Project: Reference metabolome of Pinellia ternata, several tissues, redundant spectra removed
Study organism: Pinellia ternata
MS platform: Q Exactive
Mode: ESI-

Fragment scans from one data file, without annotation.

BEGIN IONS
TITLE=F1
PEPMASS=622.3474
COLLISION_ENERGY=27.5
59.0138 100
103.0150 91
102.9568 3
END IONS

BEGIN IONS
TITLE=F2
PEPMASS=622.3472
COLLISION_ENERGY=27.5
59.0138 100
103.0150 86
END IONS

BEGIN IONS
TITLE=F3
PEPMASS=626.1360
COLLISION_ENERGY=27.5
563.1407 100
353.0659 27
383.0765 25
297.0768 12
564.1430 10
443.0984 7
296.0659 5
365.0669 5
384.0787 4
325.0702 4
END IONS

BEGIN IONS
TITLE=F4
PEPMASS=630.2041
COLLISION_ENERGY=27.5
61.9883 100
END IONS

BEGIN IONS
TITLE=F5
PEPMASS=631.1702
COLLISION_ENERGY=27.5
116.9286 100
631.1697 37
99.9258 13
226.9652 10
96.9600 6
115.9209 5
179.0711 5
195.0658 5
100.9336 5
165.0192 5
END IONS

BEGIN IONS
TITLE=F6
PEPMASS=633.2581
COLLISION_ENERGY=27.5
116.9286 100
99.9258 10
116.9724 8
END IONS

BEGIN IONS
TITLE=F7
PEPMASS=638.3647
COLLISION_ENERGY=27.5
99.9259 100
638.3631 46
360.1401 29
277.2168 12
115.9208 11
361.1463 7
100.9262 7
100.9335 5
393.1351 5
116.9292 5
END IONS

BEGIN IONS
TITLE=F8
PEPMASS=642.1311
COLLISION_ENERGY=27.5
579.1350 100
369.0612 34
399.0719 29
489.1044 9
339.0505 8
313.0717 7
429.0820 7
255.1238 6
580.1387 6
312.0634 6
END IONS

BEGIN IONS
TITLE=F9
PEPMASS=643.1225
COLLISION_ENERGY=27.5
61.9881 100
535.0385 96
513.9815 85
171.9539 73
END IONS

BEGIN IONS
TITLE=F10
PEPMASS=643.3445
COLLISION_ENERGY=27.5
243.1712 100
130.0874 21
199.1815 12
244.1747 4
END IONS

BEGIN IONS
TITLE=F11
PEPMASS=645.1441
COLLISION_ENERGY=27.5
563.1400 100
375.0482 50
585.1180 41
353.0661 40
383.0768 27
297.0767 18
465.0786 16
495.0877 12
405.0475 10
443.1001 7
END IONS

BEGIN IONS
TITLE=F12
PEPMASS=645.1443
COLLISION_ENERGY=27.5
563.1402 100
585.1175 49
375.0482 45
353.0666 38
383.0768 28
297.0766 15
495.0888 11
465.0813 9
564.1436 9
296.0693 7
END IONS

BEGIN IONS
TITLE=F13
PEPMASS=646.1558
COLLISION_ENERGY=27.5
192.9964 100
373.0597 41
165.0015 10
59.0138 9
272.0888 8
160.0167 7
137.0067 4
167.0171 4
143.0462 4
71.0138 4
END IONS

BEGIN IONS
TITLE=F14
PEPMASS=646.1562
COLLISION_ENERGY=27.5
192.9964 100
373.0598 26
165.0016 11
272.0889 9
160.0166 8
59.0138 6
167.0172 5
137.0067 5
143.0462 4
128.0354 4
END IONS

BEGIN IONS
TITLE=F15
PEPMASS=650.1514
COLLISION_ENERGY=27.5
59.0138 100
78.9589 77
61.9883 76
277.2165 73
502.2928 73
132.9671 63
502.5961 59
404.4467 56
93.1046 56
494.2778 52
END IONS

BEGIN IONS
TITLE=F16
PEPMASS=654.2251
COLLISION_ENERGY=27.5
61.9883 100
END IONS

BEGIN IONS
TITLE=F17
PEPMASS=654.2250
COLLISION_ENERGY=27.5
61.9883 100
END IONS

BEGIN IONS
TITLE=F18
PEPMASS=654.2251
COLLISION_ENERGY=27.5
61.9883 100
END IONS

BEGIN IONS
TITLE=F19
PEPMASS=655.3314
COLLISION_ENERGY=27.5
59.0138 100
141.0170 62
96.9931 8
275.0623 5
535.2758 5
END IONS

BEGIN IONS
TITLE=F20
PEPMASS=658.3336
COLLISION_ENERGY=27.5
59.0138 100
141.0170 68
277.2167 4
END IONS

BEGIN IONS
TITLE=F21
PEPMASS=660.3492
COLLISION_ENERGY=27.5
59.0138 100
141.0170 85
279.2328 5
504.3096 3
END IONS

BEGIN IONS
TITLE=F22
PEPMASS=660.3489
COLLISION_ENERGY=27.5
59.0138 100
141.0170 75
504.3045 4
279.2336 3
END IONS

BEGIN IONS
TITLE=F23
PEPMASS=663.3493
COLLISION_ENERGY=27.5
277.1555 100
129.1034 33
147.0452 10
164.0716 9
91.0553 5
278.1587 4
96.9601 3
233.1658 3
END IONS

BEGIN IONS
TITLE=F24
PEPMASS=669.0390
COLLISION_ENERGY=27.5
59.0138 100
201.0254 79
203.0228 16
202.0271 15
159.0148 5
157.0355 5
END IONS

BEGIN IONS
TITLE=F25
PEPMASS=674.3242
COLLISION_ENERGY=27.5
61.9883 100
END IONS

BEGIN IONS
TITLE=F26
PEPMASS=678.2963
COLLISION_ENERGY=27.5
678.2947 100
560.4474 99
242.2632 96
643.4678 87
382.3650 87
153.8605 81
END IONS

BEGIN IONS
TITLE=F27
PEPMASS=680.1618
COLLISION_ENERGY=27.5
61.9883 100
62.6027 52
409.1404 51
188.7362 49
72.2210 44
110.2730 43
END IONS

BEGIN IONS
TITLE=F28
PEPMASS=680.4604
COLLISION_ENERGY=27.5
61.9883 100
END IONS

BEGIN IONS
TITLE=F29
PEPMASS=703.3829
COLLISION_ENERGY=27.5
61.9881 100
331.1765 51
241.9924 48
105.9588 48
END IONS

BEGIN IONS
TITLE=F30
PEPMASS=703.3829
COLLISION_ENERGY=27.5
96.9600 100
277.2153 44
503.9193 41
503.0687 37
594.8892 36
541.8269 36
498.0605 36
99.9695 31
END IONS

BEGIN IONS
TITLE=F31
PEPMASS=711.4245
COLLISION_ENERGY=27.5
309.2074 100
171.1030 56
105.0704 40
239.7848 33
267.7993 30
252.9496 29
215.8869 29
END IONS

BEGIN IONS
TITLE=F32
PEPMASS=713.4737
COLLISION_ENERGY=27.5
713.4736 100
677.4986 3
697.6931 1
376.4176 1
428.9908 1
169.9066 1
END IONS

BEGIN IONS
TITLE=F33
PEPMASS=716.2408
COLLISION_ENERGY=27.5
61.9883 100
END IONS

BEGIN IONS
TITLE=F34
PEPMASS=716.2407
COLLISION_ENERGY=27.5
61.9883 100
END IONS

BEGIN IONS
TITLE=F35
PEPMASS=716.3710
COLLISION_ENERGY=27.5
61.9883 100
END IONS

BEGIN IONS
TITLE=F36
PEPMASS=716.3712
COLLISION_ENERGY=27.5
61.9883 100
END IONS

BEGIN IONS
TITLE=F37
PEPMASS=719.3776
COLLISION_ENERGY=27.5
61.9882 100
78.9592 71
59.0138 45
293.2121 44
171.1027 40
181.0186 34
77.0723 32
71.0980 31
52.9156 28
END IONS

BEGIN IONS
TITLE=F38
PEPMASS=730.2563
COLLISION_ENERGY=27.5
61.9883 100
END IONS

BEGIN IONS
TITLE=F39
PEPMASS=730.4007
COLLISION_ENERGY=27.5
61.9883 100
END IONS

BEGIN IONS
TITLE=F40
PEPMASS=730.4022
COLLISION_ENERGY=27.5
61.9883 100
END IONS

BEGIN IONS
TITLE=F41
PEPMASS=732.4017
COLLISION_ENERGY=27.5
61.9883 100
END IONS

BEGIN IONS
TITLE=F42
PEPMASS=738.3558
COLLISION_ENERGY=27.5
61.9883 100
END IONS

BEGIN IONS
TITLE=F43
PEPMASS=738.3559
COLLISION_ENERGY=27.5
61.9883 100
END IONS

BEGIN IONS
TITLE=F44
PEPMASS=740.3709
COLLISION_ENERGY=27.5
61.9883 100
END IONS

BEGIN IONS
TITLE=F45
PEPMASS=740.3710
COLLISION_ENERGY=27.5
61.9883 100
END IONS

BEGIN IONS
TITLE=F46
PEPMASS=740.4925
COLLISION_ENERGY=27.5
61.9883 100
END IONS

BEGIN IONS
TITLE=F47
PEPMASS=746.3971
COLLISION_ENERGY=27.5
61.9883 100
END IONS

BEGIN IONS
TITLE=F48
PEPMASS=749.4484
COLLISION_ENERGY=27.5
221.1546 100
236.1053 86
293.1758 70
220.1468 41
71.0139 9
192.1156 8
294.1796 6
222.1585 6
61.9884 6
205.1233 4
END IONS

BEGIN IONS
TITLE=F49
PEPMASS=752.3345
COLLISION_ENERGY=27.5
61.9883 100
END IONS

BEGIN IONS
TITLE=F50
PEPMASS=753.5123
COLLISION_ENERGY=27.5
75.0087 100
677.4981 6
72.9932 4
END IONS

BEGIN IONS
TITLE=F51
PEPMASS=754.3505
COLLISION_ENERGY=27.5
61.9883 100
END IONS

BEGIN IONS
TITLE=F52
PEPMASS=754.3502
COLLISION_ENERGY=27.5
61.9883 100
END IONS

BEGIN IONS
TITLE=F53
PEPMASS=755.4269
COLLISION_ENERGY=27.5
96.9601 100
303.0907 66
END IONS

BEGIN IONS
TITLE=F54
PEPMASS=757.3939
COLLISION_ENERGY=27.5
757.3945 100
277.2180 78
461.2031 77
80.9169 71
225.1132 68
61.9882 50
547.3165 41
59.0138 40
193.1766 36
227.7824 36
END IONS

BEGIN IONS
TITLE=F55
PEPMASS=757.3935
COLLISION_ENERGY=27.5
757.3872 100
174.9197 84
396.2302 82
277.2176 78
578.7925 72
275.9692 68
186.7888 67
209.8591 67
108.1156 66
317.9448 66
END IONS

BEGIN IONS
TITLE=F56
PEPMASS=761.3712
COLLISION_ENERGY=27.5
85.0043 100
84.9512 9
61.9883 4
END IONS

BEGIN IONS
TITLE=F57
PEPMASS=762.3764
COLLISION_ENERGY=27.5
61.9883 100
END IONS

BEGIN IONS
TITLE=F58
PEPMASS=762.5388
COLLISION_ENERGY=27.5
310.2023 100
451.3285 14
311.2060 8
292.1918 6
224.1654 5
260.1656 4
193.1231 3
END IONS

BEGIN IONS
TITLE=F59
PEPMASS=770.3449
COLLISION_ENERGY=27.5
61.9883 100
END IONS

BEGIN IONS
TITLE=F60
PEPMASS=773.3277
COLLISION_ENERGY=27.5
96.9601 100
61.9883 6
460.3703 4
516.7254 3
642.0942 3
308.9153 3
517.1682 3
END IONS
